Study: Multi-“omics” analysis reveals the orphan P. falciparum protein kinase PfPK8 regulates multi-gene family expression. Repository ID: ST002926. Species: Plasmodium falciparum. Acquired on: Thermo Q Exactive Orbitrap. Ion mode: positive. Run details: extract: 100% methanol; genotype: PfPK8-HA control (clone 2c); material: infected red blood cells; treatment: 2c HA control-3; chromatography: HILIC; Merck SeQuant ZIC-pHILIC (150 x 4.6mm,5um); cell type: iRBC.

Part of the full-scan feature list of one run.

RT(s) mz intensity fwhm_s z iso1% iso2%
235 87.400 2.4e6 5 - - -
235 521.117 1.7e6 9 - - -
235 371.101 1.6e6 18 - - -
235 447.099 1.5e6 10 1 42 20
236 464.126 2.9e6 15 1 46 31
236 1130.302 1.9e6 18 1 95 85
236 1054.297 1.5e6 18 1 100 -
237 834.599 6.7e6 20 1 52 -
237 837.619 4.5e6 29 - - -
237 794.566 3.6e6 22 - - -
237 767.540 1.7e6 17 - - -
237 355.069 1.5e6 16 - - -
238 796.584 2.3e6 22 - - -
239 87.511 1.4e6 9 - - -
240 808.584 3.4e7 22 - - -
240 715.509 1.9e6 28 - - -
241 738.506 2.1e6 22 - - -
241 838.626 1.8e6 16 - - -
243 784.584 4.9e7 27 1 46 -
243 782.569 4.2e7 24 1 49 -
243 810.598 1.8e7 27 1 43 -
243 809.588 1.7e7 22 - - -
243 780.553 1.7e7 20 1 49 -
243 806.568 9.9e6 22 1 54 -
243 87.399 4.1e6 12 - - -
243 728.520 3.5e6 20 - - -
243 87.176 2.8e6 24 - - -
243 86.952 2.6e6 20 - - -
243 760.728 2.4e6 10 1 53 -
243 89.842 2.0e6 20 - - -
244 786.599 6.4e7 109 1 46 -
244 756.553 3.8e7 23 1 42 -
244 836.615 7.5e6 27 - - -
244 742.535 5.9e6 31 - - -
244 714.506 3.9e6 36 - - -
244 740.521 3.3e6 32 1 47 -
244 754.536 3.3e6 19 - - -
244 87.511 1.9e6 12 - - -
244 778.535 1.4e6 6 - - -
245 761.588 1.3e8 121 - - -
